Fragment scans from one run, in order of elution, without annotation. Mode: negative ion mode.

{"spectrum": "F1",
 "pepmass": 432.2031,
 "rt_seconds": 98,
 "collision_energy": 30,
 "data": {"394.2322": 100, "394.2141": 50}}

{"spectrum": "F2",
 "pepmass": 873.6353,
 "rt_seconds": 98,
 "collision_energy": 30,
 "data": {"873.6337": 100, "813.6744": 2, "813.6153": 7, "711.4913": 3, "709.5257": 2, "363.2542": 4, "335.2279": 1, "335.2188": 7, "227.1993": 4, "61.9893": 55}}

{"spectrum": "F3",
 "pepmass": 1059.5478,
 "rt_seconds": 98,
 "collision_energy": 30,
 "data": {"103.0028": 100, "75.0098": 24}}

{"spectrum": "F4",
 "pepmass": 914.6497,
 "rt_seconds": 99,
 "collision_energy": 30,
 "data": {"914.6434": 100, "864.5932": 5, "862.5284": 4, "810.6706": 38, "810.6349": 93, "103.0008": 11, "75.0086": 3}}

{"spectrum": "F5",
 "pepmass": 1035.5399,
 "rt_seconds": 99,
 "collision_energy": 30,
 "data": {"1035.5443": 100, "931.5397": 38, "931.5176": 17, "673.3463": 15, "655.3474": 3, "655.3132": 17, "103.0043": 24, "75.0106": 12}}

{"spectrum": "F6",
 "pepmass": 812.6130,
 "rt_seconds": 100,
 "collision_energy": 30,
 "data": {"794.5255": 6, "785.5521": 16, "785.5109": 10, "752.5723": 25, "752.5532": 88, "752.5150": 13, "738.5069": 100, "650.6110": 9, "632.6018": 14, "632.5704": 33, "630.5693": 9, "480.3028": 10, "365.2834": 15, "303.2310": 6}}

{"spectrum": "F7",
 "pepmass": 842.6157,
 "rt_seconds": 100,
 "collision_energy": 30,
 "data": {"812.6440": 3, "796.6281": 5, "792.5535": 4, "790.5394": 3, "782.6133": 100, "781.6181": 4, "768.5590": 15, "768.5200": 3, "722.4922": 2}}

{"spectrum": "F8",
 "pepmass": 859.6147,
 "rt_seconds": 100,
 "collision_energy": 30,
 "data": {"859.6180": 100, "809.6174": 16, "807.5704": 3, "799.6311": 7, "785.6151": 2, "785.6046": 4, "785.5598": 15, "782.5482": 1, "740.4902": 1, "327.2217": 5, "284.2460": 2, "61.9889": 39}}

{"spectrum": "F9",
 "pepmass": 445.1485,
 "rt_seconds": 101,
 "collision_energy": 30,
 "data": {"283.2587": 100, "61.9877": 23}}

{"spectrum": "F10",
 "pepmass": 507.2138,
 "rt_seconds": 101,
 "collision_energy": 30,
 "data": {"436.2735": 100, "283.2656": 20, "265.2493": 10, "265.1457": 34, "253.2132": 19, "75.0080": 5}}

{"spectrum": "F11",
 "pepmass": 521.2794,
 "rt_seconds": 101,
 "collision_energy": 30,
 "data": {"521.2754": 53, "293.2445": 100, "152.9896": 3}}

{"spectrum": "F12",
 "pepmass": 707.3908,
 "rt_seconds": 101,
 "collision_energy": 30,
 "data": {"327.2411": 100, "303.2358": 32, "169.0846": 44}}

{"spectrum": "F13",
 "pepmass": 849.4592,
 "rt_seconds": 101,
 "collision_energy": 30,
 "data": {"849.4597": 100, "813.6729": 7, "811.6477": 10, "789.5273": 4, "775.5309": 3, "747.4956": 3, "335.2144": 3}}

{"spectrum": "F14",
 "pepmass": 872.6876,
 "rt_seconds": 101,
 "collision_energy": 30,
 "data": {"822.6259": 6, "812.6449": 100, "810.6607": 23, "810.6346": 32, "809.6111": 4, "798.5668": 16, "710.5170": 6, "710.4936": 4, "683.4899": 4, "61.9886": 15}}

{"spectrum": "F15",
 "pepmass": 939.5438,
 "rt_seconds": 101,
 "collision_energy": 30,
 "data": {"939.5314": 82, "877.5819": 11, "812.6325": 11, "750.5430": 100, "302.2225": 10, "172.0024": 8, "170.9981": 5, "61.9880": 7}}

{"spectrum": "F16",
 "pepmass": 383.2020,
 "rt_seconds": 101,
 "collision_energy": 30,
 "data": {"365.2605": 4, "347.2615": 100, "258.0534": 5, "140.0322": 6, "139.0782": 2, "138.0581": 12, "120.0410": 3, "112.0425": 3, "99.0802": 3}}

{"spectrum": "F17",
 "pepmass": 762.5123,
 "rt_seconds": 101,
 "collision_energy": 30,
 "data": {"748.5374": 100, "748.5043": 100, "746.1074": 33, "726.5566": 33, "726.5352": 78, "688.5253": 32, "303.2297": 53}}

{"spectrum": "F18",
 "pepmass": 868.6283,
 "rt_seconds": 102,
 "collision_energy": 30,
 "data": {"868.6400": 6, "818.5579": 2, "808.6309": 100, "794.6833": 3, "794.5668": 46, "780.5961": 3, "778.5861": 3, "778.5469": 3, "764.5692": 3, "764.5325": 5, "705.4885": 5}}

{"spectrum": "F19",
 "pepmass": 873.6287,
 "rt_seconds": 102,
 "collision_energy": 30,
 "data": {"873.6415": 100, "813.6769": 5, "813.6449": 9, "754.5503": 3, "335.2218": 5, "61.9889": 86}}

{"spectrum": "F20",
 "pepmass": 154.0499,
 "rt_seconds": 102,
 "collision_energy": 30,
 "data": {"85.0051": 100}}

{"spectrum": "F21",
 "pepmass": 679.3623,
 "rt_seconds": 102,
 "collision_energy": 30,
 "data": {"531.2468": 3, "301.2171": 11, "273.1858": 6, "253.0933": 34, "169.0862": 100, "141.0154": 3, "123.0913": 4}}

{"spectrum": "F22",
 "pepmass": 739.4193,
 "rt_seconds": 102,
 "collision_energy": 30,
 "data": {"739.4197": 100, "722.5096": 21, "722.4808": 15, "657.4745": 4, "465.3257": 3, "418.2643": 1, "303.3495": 6, "303.2288": 7, "259.2477": 2, "253.0949": 3}}

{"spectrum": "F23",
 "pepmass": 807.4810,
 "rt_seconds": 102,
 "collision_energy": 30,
 "data": {"807.4894": 100, "757.5642": 7, "755.5841": 6, "739.4236": 12, "722.5222": 15, "61.9899": 1}}

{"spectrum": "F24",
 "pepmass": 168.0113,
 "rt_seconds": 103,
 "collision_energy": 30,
 "data": {"132.8703": 100}}

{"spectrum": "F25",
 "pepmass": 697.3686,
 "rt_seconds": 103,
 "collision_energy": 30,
 "data": {"661.3594": 10, "661.3364": 3, "617.3348": 22, "573.3038": 100, "273.1812": 7, "253.0901": 9, "187.0998": 3, "187.0261": 9, "169.0862": 15, "125.0962": 5, "97.0648": 3}}

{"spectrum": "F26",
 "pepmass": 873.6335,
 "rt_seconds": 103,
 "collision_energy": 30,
 "data": {"873.6391": 100, "823.5903": 1, "813.6347": 11, "797.6481": 1, "335.2299": 2, "61.9884": 57}}

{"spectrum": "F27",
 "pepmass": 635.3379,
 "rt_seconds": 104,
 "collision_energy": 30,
 "data": {"301.2141": 100, "275.0723": 31, "257.2271": 18, "255.2369": 18, "255.2156": 12, "253.0870": 6}}

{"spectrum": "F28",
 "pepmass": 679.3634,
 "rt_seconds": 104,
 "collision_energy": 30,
 "data": {"531.2547": 14, "531.1584": 58, "273.1732": 54, "253.0961": 62, "229.1894": 5, "169.0865": 100, "167.0823": 22, "165.0565": 4, "141.0136": 7, "125.0953": 4}}

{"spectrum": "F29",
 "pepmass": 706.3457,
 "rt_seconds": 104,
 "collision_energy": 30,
 "data": {"577.2472": 60, "273.1805": 62, "253.0916": 100}}

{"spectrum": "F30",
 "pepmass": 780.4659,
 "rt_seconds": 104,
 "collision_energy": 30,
 "data": {"780.4749": 100, "730.5969": 7, "730.5654": 9, "618.5398": 14, "600.5443": 20, "600.5123": 7, "331.2580": 29, "303.2346": 31}}

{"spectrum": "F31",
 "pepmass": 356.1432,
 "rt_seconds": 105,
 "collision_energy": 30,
 "data": {"320.2278": 68, "320.2102": 39, "134.0473": 100, "123.0905": 24, "61.9932": 32, "59.0154": 12, "59.0116": 12}}

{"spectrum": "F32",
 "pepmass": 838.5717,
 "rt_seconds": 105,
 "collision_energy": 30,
 "data": {"838.5597": 19, "810.6735": 31, "810.6490": 31, "795.6360": 18, "794.6111": 83, "778.6046": 100, "778.5684": 30, "775.5153": 24, "764.5536": 60, "764.5230": 81, "764.4886": 18, "658.6118": 33, "301.2268": 15}}

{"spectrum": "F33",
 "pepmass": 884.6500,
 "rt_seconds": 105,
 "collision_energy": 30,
 "data": {"884.6374": 49, "825.5686": 6, "824.7261": 6, "824.6758": 32, "824.6409": 100, "822.6278": 6, "810.6415": 3, "810.6072": 30, "808.6191": 15, "794.6140": 39, "780.6029": 44, "780.5798": 78, "763.5684": 12, "752.5627": 3, "734.5307": 6, "116.9281": 6, "61.9869": 4}}

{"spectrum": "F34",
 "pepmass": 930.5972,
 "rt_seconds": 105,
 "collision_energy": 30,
 "data": {"930.6047": 21, "871.5126": 3, "856.5687": 100, "856.5289": 8, "811.5066": 10, "750.5413": 10, "674.3394": 7, "673.3396": 9, "546.3348": 2, "398.1296": 4, "397.1331": 11, "327.2297": 11, "275.1992": 3}}

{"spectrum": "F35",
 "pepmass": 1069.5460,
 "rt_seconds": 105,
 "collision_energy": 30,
 "data": {"1069.5548": 100, "1009.6029": 10, "856.5637": 4, "681.3618": 1, "674.3470": 2, "327.2279": 1, "301.2093": 2}}

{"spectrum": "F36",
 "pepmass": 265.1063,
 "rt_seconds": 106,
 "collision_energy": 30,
 "data": {"96.9607": 100, "79.9573": 3}}

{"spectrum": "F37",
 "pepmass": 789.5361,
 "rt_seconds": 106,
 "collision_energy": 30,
 "data": {"789.5251": 100, "757.5327": 6, "757.4913": 6, "728.5793": 3, "586.4899": 5, "436.2911": 5, "283.2396": 2, "282.2603": 2, "281.2522": 2, "255.2254": 4, "61.9884": 74}}

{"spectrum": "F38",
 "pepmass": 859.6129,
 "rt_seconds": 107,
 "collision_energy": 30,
 "data": {"859.6229": 100, "852.6136": 4, "813.6649": 5, "807.6358": 5, "799.6581": 2, "799.6257": 13, "798.6044": 10, "785.5965": 18, "785.5497": 15, "778.5668": 19, "755.5790": 9, "327.2284": 3, "61.9881": 76}}

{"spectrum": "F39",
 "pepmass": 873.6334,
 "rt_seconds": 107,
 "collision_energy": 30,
 "data": {"873.6417": 60, "823.6102": 4, "813.6517": 23, "811.6267": 2, "799.5933": 3, "785.5734": 2, "61.9884": 100}}

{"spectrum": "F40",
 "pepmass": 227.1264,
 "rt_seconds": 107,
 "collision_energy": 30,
 "data": {"165.1277": 100, "112.9817": 41, "99.0113": 77, "96.9597": 38, "71.0155": 49, "61.9865": 31, "59.0122": 45, "40.0195": 49}}

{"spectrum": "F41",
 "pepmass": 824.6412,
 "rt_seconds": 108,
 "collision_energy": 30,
 "data": {"750.5391": 100, "644.5894": 3, "303.2325": 2, "301.2089": 3}}

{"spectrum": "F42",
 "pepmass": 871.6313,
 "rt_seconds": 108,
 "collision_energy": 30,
 "data": {"871.6231": 18, "811.6429": 100, "810.6726": 2, "810.6305": 4, "809.6048": 2, "797.6168": 4, "767.5690": 5, "750.5421": 5, "708.5052": 2, "61.9883": 16}}

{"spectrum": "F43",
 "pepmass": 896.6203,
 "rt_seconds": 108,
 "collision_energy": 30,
 "data": {"896.6099": 31, "822.7543": 4, "822.5958": 97, "821.5734": 2, "811.6417": 100, "810.6439": 18, "804.6022": 5, "804.5728": 3, "792.6018": 16, "792.5753": 2, "777.5602": 5, "734.5438": 3, "734.5142": 4, "733.5245": 7, "733.4946": 16, "331.2654": 4, "303.2162": 4, "129.0156": 3}}

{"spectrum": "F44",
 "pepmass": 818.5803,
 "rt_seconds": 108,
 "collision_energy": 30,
 "data": {"818.5867": 100, "786.5351": 1, "784.5419": 4, "782.6121": 14, "768.5558": 1, "766.5229": 1, "744.5444": 5, "722.5218": 1, "714.5453": 1, "712.5520": 1, "61.9873": 1}}

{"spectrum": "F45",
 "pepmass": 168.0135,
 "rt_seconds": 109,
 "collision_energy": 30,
 "data": {"95.9275": 100}}

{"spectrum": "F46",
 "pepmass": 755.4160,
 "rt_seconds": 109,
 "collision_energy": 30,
 "data": {"755.4204": 100, "593.5256": 4, "575.5261": 7, "575.4997": 1, "179.0513": 2, "119.0330": 3, "89.0235": 1}}

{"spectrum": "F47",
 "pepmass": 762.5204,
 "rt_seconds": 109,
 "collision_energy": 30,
 "data": {"762.5258": 100, "755.5759": 8, "755.4161": 5, "726.5952": 4, "726.5430": 38, "702.5404": 1, "688.4803": 2, "564.4915": 3, "559.4566": 1, "546.4874": 1, "436.2691": 2}}

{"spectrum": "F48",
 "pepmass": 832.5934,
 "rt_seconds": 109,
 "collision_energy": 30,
 "data": {"832.6011": 100, "829.9714": 1, "810.6397": 17, "796.6266": 18, "782.6063": 3, "782.5719": 3, "780.5801": 9, "770.6089": 1, "758.6066": 1, "758.5862": 3, "750.5400": 2, "728.5604": 2, "712.5215": 1, "630.5849": 1, "630.5550": 1, "304.2373": 1, "303.2339": 1}}

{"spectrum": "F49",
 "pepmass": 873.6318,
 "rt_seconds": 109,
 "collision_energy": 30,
 "data": {"873.6417": 91, "823.6022": 6, "813.6513": 14, "792.5367": 3, "769.5912": 5, "754.5447": 2, "720.4919": 18, "61.9886": 100}}

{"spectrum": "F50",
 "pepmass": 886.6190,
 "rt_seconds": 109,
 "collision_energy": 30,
 "data": {"886.6154": 77, "873.6445": 4, "873.6122": 6, "826.6455": 3, "812.6125": 3, "810.6425": 4, "790.5706": 5, "782.6562": 5, "782.6043": 100, "782.5400": 4, "765.5590": 3, "103.0027": 29, "75.0087": 4}}

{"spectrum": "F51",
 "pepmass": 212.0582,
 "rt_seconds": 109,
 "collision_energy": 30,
 "data": {"138.0235": 23, "79.9579": 29, "59.0146": 100}}

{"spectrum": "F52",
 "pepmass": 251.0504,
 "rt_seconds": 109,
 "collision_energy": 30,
 "data": {"61.9887": 100}}

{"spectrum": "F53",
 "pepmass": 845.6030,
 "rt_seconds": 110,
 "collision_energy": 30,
 "data": {"845.6008": 100, "830.6103": 3, "830.5822": 4, "809.6439": 4, "809.6116": 5, "795.5726": 4, "785.6302": 9, "782.6068": 3, "780.5549": 3, "647.5861": 3, "335.2179": 8, "61.9887": 79}}

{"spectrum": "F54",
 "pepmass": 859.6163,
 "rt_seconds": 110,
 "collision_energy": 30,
 "data": {"854.6132": 16, "809.6494": 9, "809.6197": 7, "799.6417": 10, "799.5843": 6, "797.5936": 3, "796.6288": 4, "795.5558": 4, "794.6062": 4, "792.6019": 4, "785.5732": 68, "783.6376": 7, "782.5947": 9, "780.5885": 86, "779.5829": 7, "755.5760": 23, "738.5582": 7, "61.9890": 100}}

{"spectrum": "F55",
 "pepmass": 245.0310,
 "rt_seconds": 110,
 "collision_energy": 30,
 "data": {"245.0323": 27, "155.0382": 30, "153.0149": 5, "140.0077": 46, "98.9596": 9, "96.9600": 33, "91.0152": 8, "61.9895": 20, "59.0143": 100}}

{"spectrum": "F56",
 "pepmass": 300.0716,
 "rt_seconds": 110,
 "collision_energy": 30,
 "data": {"137.9977": 28, "136.9916": 100, "103.0030": 35, "96.9579": 66, "95.9521": 92, "75.0107": 77, "57.0360": 28}}

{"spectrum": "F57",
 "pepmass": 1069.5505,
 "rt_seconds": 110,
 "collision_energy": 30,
 "data": {"1069.5516": 100, "1009.6075": 2, "790.5366": 5}}

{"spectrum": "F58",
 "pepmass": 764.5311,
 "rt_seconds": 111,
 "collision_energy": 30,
 "data": {"764.5239": 100, "754.6069": 2, "754.5837": 4, "754.5604": 6, "728.5616": 2, "728.5340": 4, "726.5493": 31, "690.5056": 3, "690.4313": 1, "682.4843": 1, "682.4659": 2, "303.2300": 6, "301.2151": 3}}

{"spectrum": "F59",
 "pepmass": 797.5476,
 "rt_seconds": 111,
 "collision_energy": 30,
 "data": {"797.5455": 53, "712.5338": 100, "635.5751": 21, "634.5459": 10, "617.5661": 69, "617.5491": 33, "616.5571": 10, "608.1743": 18, "532.4703": 13, "342.3167": 12, "179.0519": 11}}

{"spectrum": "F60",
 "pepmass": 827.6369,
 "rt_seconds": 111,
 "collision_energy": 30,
 "data": {"753.5603": 100, "752.5560": 6, "303.2317": 3}}

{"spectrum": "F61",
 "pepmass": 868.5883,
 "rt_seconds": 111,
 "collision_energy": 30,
 "data": {"818.5624": 4, "808.6151": 11, "806.5551": 2, "794.5679": 100, "783.6172": 11, "776.5651": 2, "764.5463": 9, "749.5313": 4, "706.4993": 3, "705.4789": 5}}

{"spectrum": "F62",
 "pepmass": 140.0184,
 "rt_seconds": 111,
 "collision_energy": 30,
 "data": {"81.9563": 100}}

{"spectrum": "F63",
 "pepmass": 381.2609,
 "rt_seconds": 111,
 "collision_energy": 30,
 "data": {"345.2397": 17, "337.3244": 15, "263.1599": 20, "245.1505": 11, "235.1775": 6, "223.1374": 12, "195.1397": 100, "183.1027": 22, "181.1168": 5, "177.0871": 8, "167.1417": 8, "155.1044": 18, "137.0574": 5, "123.0843": 17, "120.0517": 9, "96.9597": 8, "85.0284": 18, "71.0149": 3}}

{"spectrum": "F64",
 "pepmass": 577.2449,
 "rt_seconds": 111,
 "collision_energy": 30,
 "data": {"577.2407": 100, "550.5815": 5, "520.2216": 11, "513.2468": 2, "486.2285": 4, "462.2896": 11, "339.0753": 2, "299.0450": 16, "195.1420": 6}}

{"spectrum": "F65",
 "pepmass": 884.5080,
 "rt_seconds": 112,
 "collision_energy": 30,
 "data": {"864.5629": 28, "823.5817": 32, "822.6179": 23, "810.6246": 100, "810.5779": 52, "809.6247": 21, "807.6212": 25, "790.5295": 72, "782.5907": 21, "780.6232": 21, "780.5541": 80, "765.5415": 37, "764.5610": 41, "752.5566": 16, "722.5425": 16, "722.4633": 36, "721.5168": 16, "721.4686": 43}}

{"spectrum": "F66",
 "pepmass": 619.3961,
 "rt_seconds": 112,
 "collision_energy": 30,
 "data": {"592.3539": 100, "560.3562": 8}}

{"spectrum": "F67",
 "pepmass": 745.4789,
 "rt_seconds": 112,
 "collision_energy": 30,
 "data": {"745.4725": 100, "619.3762": 25, "592.3647": 30}}

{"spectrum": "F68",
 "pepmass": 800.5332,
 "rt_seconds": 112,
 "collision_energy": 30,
 "data": {"782.4945": 6, "768.5240": 9, "754.5868": 6, "750.6254": 5, "750.5381": 100, "740.5436": 11, "726.5795": 2, "726.5348": 37, "715.5360": 2, "712.5474": 2, "712.5193": 3, "318.2199": 2, "301.2107": 12}}

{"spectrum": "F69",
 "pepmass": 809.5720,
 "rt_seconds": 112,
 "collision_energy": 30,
 "data": {"752.5933": 27, "752.5466": 100, "727.5338": 72, "724.5280": 36, "331.2642": 24, "179.0501": 22}}

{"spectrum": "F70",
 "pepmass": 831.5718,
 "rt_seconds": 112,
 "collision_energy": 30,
 "data": {"813.5405": 8, "781.5885": 100, "779.5647": 21, "779.5355": 4, "769.5871": 19, "757.5911": 24, "757.5663": 14, "755.5673": 6, "754.5367": 13, "750.5498": 44, "750.5250": 51, "728.4465": 6, "727.5544": 64, "726.5502": 10, "303.2430": 5, "301.2084": 5, "103.0027": 14, "61.9894": 17}}

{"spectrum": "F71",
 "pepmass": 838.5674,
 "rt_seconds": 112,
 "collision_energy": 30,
 "data": {"781.5958": 5, "780.5859": 3, "778.6046": 5, "778.5818": 12, "778.5436": 8, "777.5602": 3, "777.5230": 3, "764.5292": 100, "301.2136": 5, "255.2447": 2}}

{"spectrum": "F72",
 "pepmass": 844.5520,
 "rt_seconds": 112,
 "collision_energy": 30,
 "data": {"812.5593": 20, "794.6049": 14, "794.5590": 75, "792.5568": 24, "784.6378": 24, "784.5927": 17, "784.5587": 14, "782.5746": 11, "780.9369": 14, "770.5615": 100, "764.5669": 8, "764.5048": 8, "750.5504": 3, "723.5142": 3, "347.2532": 11, "327.2322": 5, "116.9280": 10}}

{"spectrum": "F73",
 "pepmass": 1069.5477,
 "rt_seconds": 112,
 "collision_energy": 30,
 "data": {"1069.5575": 100, "778.5645": 6}}

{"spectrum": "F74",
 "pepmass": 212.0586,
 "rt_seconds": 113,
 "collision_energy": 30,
 "data": {"138.0241": 28, "79.9583": 34, "59.0150": 100}}

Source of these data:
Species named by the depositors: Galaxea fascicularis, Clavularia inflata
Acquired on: ABI Sciex 6600 TripleTOF
Sample: treatment: control (27 °C); method: HILIC, negative mode; time: 72 h; material: whole coral holobiont; chromatography: HILIC; ACQUITY UPLC BEH Amide (100 x 2.1mm,1.7um)
Title: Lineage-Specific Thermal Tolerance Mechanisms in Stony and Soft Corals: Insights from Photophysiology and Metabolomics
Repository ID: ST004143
